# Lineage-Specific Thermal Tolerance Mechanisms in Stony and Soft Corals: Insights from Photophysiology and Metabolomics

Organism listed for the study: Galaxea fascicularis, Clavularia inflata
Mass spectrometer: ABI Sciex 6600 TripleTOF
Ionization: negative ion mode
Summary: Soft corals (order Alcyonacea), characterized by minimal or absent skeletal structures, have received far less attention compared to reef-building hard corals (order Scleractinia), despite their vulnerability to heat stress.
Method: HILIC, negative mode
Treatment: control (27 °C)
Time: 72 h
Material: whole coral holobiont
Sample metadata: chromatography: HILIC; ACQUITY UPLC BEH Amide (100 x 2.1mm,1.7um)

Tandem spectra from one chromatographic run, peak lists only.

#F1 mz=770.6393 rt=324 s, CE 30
628.686:55 610.646:9 530.687:25 512.712:33 512.683:100

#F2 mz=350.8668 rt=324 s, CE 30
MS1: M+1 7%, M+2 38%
156.982:71 59.015:100

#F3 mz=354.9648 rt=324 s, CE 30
159.014:17 158.960:7 158.946:2 156.991:11 114.979:14 60.994:2 59.015:100

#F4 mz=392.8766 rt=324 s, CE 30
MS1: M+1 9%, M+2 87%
268.866:7 238.859:22 236.864:13 236.849:6 156.992:49 59.014:100

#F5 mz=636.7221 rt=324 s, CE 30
530.684:11 512.754:10 512.688:100 512.671:48 476.785:13 476.717:17 474.744:30 432.740:30 432.719:32 374.780:9

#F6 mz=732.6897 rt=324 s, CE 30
634.632:20 546.686:52 528.719:63 528.700:36 492.778:17 474.753:100 472.752:83 430.735:22 394.896:21 374.757:25

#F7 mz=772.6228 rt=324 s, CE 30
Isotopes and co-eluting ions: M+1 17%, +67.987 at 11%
612.673:82 610.648:91 568.630:35 514.688:92 512.669:100

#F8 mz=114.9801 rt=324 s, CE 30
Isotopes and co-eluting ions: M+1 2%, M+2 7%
59.015:100 58.833:3

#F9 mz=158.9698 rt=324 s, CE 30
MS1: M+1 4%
60.994:16 59.015:100

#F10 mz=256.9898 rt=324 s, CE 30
114.980:7 60.993:9 59.015:100

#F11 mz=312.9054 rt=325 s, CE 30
117.004:100 116.949:77 59.017:26

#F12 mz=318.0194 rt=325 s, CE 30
153.068:37 57.977:100

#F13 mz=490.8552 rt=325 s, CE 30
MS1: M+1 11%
334.825:11 294.922:3 294.901:10 294.888:7 238.855:23 236.861:12 230.908:6 156.988:100 59.014:73

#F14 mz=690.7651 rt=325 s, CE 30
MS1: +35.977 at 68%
530.798:42 450.838:11 448.854:4 432.812:100 394.878:27 392.880:10 352.864:13 350.862:10 334.835:36 236.860:5

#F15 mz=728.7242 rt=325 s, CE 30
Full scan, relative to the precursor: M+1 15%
586.766:37 586.740:37 530.794:82 488.808:34 488.784:50 488.759:34 434.796:42 432.821:100 390.816:40 334.839:65

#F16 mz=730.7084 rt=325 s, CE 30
570.708:8 490.788:15 490.765:44 472.752:100 472.717:21 436.914:14 374.771:45 338.957:18 60.995:8 59.016:10

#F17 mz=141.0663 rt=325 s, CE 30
59.015:100

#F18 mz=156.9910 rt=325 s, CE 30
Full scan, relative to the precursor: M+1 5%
59.015:100

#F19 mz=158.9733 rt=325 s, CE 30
60.993:19 59.014:100

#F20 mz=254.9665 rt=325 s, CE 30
59.014:100

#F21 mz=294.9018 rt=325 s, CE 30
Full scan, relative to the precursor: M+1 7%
188.904:3 182.924:2 132.935:4 59.014:100

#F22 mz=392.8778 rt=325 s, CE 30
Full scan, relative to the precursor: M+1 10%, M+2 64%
238.855:15 236.860:3 230.918:6 156.991:21 59.014:100

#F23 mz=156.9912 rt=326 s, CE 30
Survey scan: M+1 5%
59.016:100

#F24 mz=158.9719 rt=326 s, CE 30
60.994:18 59.014:100

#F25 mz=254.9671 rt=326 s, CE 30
59.014:100

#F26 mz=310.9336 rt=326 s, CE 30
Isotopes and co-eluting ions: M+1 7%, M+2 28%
59.014:100

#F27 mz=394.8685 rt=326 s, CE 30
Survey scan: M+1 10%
294.914:5 270.853:7 252.840:5 198.950:5 198.896:8 158.991:2 156.989:27 114.982:6 100.973:4 59.014:100

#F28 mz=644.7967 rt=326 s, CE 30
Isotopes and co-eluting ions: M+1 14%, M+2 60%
414.763:36 392.872:71 350.877:100 252.964:21 156.991:56

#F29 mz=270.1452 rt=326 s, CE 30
59.015:100

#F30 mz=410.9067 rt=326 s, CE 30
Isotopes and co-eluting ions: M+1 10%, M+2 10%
214.925:100 158.988:49 156.991:55 117.007:53 59.013:94

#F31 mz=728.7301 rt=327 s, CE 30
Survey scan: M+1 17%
604.760:18 586.766:51 532.782:14 530.783:24 506.748:17 488.779:96 434.811:28 432.811:100 390.801:15 334.833:19

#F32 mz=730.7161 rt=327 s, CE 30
570.728:100 532.804:30 490.775:50 472.765:54 472.748:54 472.727:19 436.914:36 434.821:36 338.938:28 334.831:24

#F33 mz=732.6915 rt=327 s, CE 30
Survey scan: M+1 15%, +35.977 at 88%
626.689:45 572.715:28 528.747:19 528.712:100 490.778:33 474.746:75 474.715:27 472.742:81 430.740:48 376.900:32

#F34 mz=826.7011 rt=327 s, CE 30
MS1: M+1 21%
702.678:27 630.773:19 630.746:13 586.760:100 586.734:12 532.811:12 532.788:30 530.806:68 488.787:60 158.967:26

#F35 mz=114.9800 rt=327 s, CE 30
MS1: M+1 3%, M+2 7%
59.015:100

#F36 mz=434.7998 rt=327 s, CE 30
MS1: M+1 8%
336.801:5 334.830:10 292.824:3 238.857:48 236.885:3 236.861:100 141.017:19 59.015:5

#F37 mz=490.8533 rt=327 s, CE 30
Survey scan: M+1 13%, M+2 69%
366.835:2 294.901:41 238.857:6 236.857:11 232.904:4 196.920:3 156.990:100 141.021:6 59.014:51

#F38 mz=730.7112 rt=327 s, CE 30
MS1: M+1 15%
588.762:16 570.722:73 534.818:15 490.781:17 490.756:23 488.758:23 472.750:100 436.901:20 434.813:27 374.767:23

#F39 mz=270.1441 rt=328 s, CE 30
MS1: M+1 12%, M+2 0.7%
59.014:100

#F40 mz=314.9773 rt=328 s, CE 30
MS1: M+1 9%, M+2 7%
217.003:88 173.011:74 156.978:18 59.014:100

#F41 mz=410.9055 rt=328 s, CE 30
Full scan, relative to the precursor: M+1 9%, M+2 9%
214.923:100 156.992:76 116.950:23 59.014:72

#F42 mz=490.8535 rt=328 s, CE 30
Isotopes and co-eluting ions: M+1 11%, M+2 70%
294.898:28 238.862:4 236.857:3 196.922:2 156.990:100 59.014:37

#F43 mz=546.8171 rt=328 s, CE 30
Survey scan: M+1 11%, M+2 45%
350.889:24 350.862:6 294.904:58 252.894:25 156.987:100 116.959:14 114.981:24 60.993:10 59.012:13

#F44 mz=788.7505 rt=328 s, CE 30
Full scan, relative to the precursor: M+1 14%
628.772:49 588.841:6 548.816:17 546.820:13 530.786:100 492.855:9 450.828:10 448.840:12 432.837:6 432.812:34

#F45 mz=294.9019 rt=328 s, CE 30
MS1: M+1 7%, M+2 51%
236.858:2 132.937:3 98.953:3 59.015:100

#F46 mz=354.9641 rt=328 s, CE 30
159.014:6 158.962:3 156.991:17 114.980:15 60.993:2 59.014:100

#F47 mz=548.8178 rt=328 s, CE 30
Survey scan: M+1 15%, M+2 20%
352.825:6 350.857:8 296.902:4 254.860:4 252.902:14 160.942:9 158.992:8 156.990:100 116.961:12 59.016:7

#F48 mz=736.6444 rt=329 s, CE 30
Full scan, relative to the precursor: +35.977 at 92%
612.660:29 568.697:11 568.656:77 568.631:11 532.700:16 514.703:39 514.667:100 512.690:13 512.666:21 116.962:3

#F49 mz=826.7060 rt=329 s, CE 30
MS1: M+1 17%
684.744:36 684.714:12 630.775:23 586.761:100 586.745:33 532.816:32 532.787:48 530.788:32 488.781:81 434.821:29

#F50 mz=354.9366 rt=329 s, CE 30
159.013:7 158.962:4 156.990:19 114.980:10 60.995:3 59.014:100

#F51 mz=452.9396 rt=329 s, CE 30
256.936:4 159.014:7 158.962:3 156.989:100 114.979:2 59.014:35

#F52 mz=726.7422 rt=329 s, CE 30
530.785:37 504.748:24 432.813:100 432.780:17 432.732:11 116.960:17

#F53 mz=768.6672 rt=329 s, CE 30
644.662:10 626.696:38 626.652:15 572.719:100 570.715:19 528.722:26 528.709:19 474.747:27 472.745:22 430.737:32

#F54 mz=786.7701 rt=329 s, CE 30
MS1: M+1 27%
590.858:46 590.751:23 546.818:98 546.795:20 492.845:58 490.868:9 490.849:33 448.844:100 392.877:73 350.867:12

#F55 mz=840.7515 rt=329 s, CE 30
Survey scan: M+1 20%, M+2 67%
654.606:51 638.861:100 594.691:96 512.743:45 151.051:24

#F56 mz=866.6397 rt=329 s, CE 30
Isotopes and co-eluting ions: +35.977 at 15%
724.692:100 724.671:33 670.702:64 626.674:93 156.994:47

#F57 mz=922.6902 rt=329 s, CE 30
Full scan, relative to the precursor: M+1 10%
860.494:100 156.988:43

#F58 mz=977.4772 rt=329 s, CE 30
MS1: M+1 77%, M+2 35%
977.538:12 977.473:100

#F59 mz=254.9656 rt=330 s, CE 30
59.014:100

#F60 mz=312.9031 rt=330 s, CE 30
117.005:26 116.952:51 73.015:18 59.016:100

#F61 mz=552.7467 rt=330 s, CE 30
392.882:9 312.915:8 294.900:46 258.993:5 256.941:10 158.984:3 156.990:100 114.981:3 59.015:9

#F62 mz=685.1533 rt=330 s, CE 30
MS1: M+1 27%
625.124:5 587.223:4 587.186:100 587.161:32

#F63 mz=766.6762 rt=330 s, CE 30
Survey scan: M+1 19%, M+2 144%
642.690:48 570.722:100 472.752:74 351.864:14 59.013:6

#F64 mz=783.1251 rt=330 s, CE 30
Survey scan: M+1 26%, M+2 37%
685.160:24 625.148:8 625.124:16 587.185:100 587.150:38

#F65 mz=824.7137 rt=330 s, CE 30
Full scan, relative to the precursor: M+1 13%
718.707:34 701.051:100 628.780:47 432.821:13

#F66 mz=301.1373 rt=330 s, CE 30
238.868:63 238.850:63 236.865:38 211.113:24 203.026:52 100.946:29 98.947:65 59.015:100

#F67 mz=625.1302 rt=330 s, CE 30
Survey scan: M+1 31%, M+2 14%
625.123:79 160.949:100

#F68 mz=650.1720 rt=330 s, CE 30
587.177:23 512.690:100 392.878:9 131.035:11 61.989:66

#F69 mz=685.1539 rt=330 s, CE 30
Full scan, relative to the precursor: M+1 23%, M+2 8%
587.178:100 149.047:2

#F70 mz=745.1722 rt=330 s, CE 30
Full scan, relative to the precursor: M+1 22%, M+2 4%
685.162:7 625.128:6 587.255:3 587.225:3 587.176:100 156.995:2

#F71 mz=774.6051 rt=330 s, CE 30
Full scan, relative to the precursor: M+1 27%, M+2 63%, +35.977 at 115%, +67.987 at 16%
668.656:24 668.605:12 668.575:20 650.627:30 650.597:100 614.612:16 612.652:16 570.655:19 570.627:28 514.687:27

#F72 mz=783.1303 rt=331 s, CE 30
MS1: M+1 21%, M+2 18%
723.094:4 685.153:6 625.152:11 625.118:8 587.187:100

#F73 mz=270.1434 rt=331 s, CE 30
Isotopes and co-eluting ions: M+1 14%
169.064:10 59.014:100

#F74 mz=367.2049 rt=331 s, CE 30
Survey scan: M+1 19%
114.058:100

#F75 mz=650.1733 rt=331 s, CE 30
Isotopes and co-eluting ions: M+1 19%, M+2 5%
590.196:100 590.164:6 512.681:18 149.044:3 61.990:58 59.017:10

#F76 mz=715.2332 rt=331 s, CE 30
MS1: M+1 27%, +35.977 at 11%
587.179:100

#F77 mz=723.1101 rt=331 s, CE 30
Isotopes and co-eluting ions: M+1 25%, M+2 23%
625.182:9 625.125:100 135.029:21

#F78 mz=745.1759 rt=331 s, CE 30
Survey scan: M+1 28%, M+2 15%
685.141:6 587.184:100 156.989:3

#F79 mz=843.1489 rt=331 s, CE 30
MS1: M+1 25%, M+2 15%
723.115:3 685.170:17 685.132:19 587.184:100 156.984:3

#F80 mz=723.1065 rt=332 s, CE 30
723.099:3 625.134:100 299.016:3 135.027:36

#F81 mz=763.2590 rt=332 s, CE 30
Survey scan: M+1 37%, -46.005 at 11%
745.102:4 701.044:33 175.072:100 175.026:7 131.054:5 131.046:8 87.056:5

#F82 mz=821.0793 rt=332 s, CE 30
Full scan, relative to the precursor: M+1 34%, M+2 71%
625.179:8 625.132:100

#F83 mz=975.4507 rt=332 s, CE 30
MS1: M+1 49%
975.456:100 157.003:2

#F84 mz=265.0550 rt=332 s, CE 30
105.018:8 96.961:100 87.005:31 59.015:19

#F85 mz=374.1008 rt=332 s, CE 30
214.056:100 200.049:64 61.991:27

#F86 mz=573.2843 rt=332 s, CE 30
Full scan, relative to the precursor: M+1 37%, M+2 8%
573.290:20 511.268:100 494.214:98 397.203:44

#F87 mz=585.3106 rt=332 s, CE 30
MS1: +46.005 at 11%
585.339:100

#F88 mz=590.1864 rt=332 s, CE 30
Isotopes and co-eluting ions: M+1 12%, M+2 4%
590.193:100 131.037:5

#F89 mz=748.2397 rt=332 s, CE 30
688.168:36 590.191:100 588.165:17 587.186:75 160.063:74 160.021:17

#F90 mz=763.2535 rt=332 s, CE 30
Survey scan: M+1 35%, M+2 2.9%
175.073:100 131.049:23

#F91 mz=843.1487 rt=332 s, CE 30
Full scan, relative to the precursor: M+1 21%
723.083:19 685.165:33 685.130:7 587.181:100

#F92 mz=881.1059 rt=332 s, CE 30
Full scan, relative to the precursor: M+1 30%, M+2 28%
821.111:99 821.067:39 723.090:37 625.130:52 587.194:100 587.164:92

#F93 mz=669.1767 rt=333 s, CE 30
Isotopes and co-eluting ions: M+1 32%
625.137:100 609.148:17 587.172:5

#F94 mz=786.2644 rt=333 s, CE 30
786.274:12 726.140:2 626.135:9 588.179:15 587.183:19 198.140:3 198.087:100

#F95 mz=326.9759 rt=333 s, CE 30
148.006:100 114.020:44

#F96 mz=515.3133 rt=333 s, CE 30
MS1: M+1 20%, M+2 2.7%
515.323:100 515.298:25

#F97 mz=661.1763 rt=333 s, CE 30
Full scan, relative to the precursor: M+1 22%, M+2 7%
72.994:100

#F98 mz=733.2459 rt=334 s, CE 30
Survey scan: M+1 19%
587.175:93 145.064:100 97.036:13

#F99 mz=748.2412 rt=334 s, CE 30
588.192:21 588.175:43 587.181:100 160.059:76 160.017:4

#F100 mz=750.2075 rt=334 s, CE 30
587.199:100 587.161:100 162.022:88
